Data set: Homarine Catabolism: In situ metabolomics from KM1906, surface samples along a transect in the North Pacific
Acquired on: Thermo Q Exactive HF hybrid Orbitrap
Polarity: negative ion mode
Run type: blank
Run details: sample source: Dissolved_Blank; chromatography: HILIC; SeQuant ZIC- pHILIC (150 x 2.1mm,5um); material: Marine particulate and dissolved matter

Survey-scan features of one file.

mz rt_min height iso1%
107.035 1.37 2.6e5 -
212.016 1.37 1.3e5 -
68.013 1.37 1.2e5 -
65.997 1.37 9.8e4 -
61.970 1.39 6.3e4 -
325.185 1.40 1.5e5 -
435.958 1.40 8.4e4 -
194.939 1.42 2.8e5 -
123.872 1.42 4.5e4 -
311.169 1.43 3.0e5 -
297.153 1.43 2.2e5 -
91.980 1.43 4.7e4 -
120.056 1.45 2.2e5 -
105.045 1.45 2.0e5 -
148.051 1.45 1.3e5 -
165.040 1.45 1.3e5 -
265.148 1.45 1.2e5 -
228.932 1.45 5.3e4 -
65.013 1.46 2.3e5 -
91.029 1.46 2.2e5 -
145.051 1.46 2.0e5 -
92.024 1.46 1.5e5 -
163.062 1.46 1.1e5 -
134.035 1.46 9.6e4 -
168.050 1.46 9.3e4 -
97.040 1.46 7.6e4 -
95.024 1.46 6.6e4 -
112.998 1.48 8.9e4 -
117.928 1.48 5.1e4 -
81.045 1.49 8.6e4 -
99.019 1.49 6.9e4 -
227.989 1.53 1.6e5 -
77.968 1.54 8.8e4 -
63.961 1.59 1.4e5 -
135.035 1.62 3.0e5 -
248.080 1.62 1.5e5 -
199.170 1.63 3.1e5 -
63.961 1.63 2.3e5 -
185.154 1.65 2.9e5 -
91.029 1.65 2.3e5 -
91.980 1.65 2.1e5 -
336.327 1.65 1.8e5 -
227.102 1.66 3.2e5 -
232.924 1.69 2.7e5 -
283.638 1.71 1.5e5 -
61.998 1.73 3.1e5 -
84.008 1.74 2.1e5 -
177.091 1.74 2.0e5 -
199.134 1.74 1.3e5 -
221.082 1.75 3.0e5 -
194.906 1.75 2.5e5 -
310.902 1.77 1.6e5 -
61.017 1.79 3.0e5 -
173.118 1.79 8.8e4 -
89.042 1.79 8.3e4 -
234.932 1.80 1.3e5 -
113.060 1.80 7.0e4 -
88.003 1.80 6.3e4 -
196.170 1.82 1.5e5 -
169.123 1.83 1.1e5 -
68.013 1.83 7.9e4 -
127.039 1.83 5.9e4 -
187.133 1.85 1.0e5 -
65.997 1.85 7.7e4 -
167.057 1.85 7.1e4 -
145.123 1.85 6.1e4 -
82.960 1.85 5.0e4 -
208.934 1.86 6.5e4 -
115.003 1.86 6.2e4 -
91.980 1.88 4.3e4 -
313.931 1.89 1.0e5 -
300.170 1.89 8.1e4 -
151.039 1.91 1.5e5 -
217.017 1.91 1.2e5 -
120.056 1.91 6.2e4 -
155.071 1.91 5.4e4 -
185.118 1.92 1.6e5 -
324.904 1.92 9.2e4 -
201.113 1.92 7.4e4 -
173.957 1.94 2.2e5 -
276.918 1.94 1.0e5 -
107.049 1.94 1.0e5 -
278.916 1.94 9.8e4 -
159.102 1.94 7.1e4 -
117.091 1.95 3.2e5 -
227.002 1.95 1.8e5 -
174.954 1.95 1.3e5 -
206.163 1.95 1.1e5 -
212.131 1.97 1.6e5 -
185.027 1.97 1.4e5 -
152.035 1.97 1.2e5 -
214.099 1.97 1.1e5 -
292.892 1.97 9.1e4 -
145.086 1.98 1.5e5 -
207.012 1.98 1.2e5 -
146.024 1.98 1.1e5 -
296.142 1.98 1.0e5 -
336.899 1.98 9.2e4 -
155.107 1.98 7.6e4 -
148.070 2.00 3.1e5 -
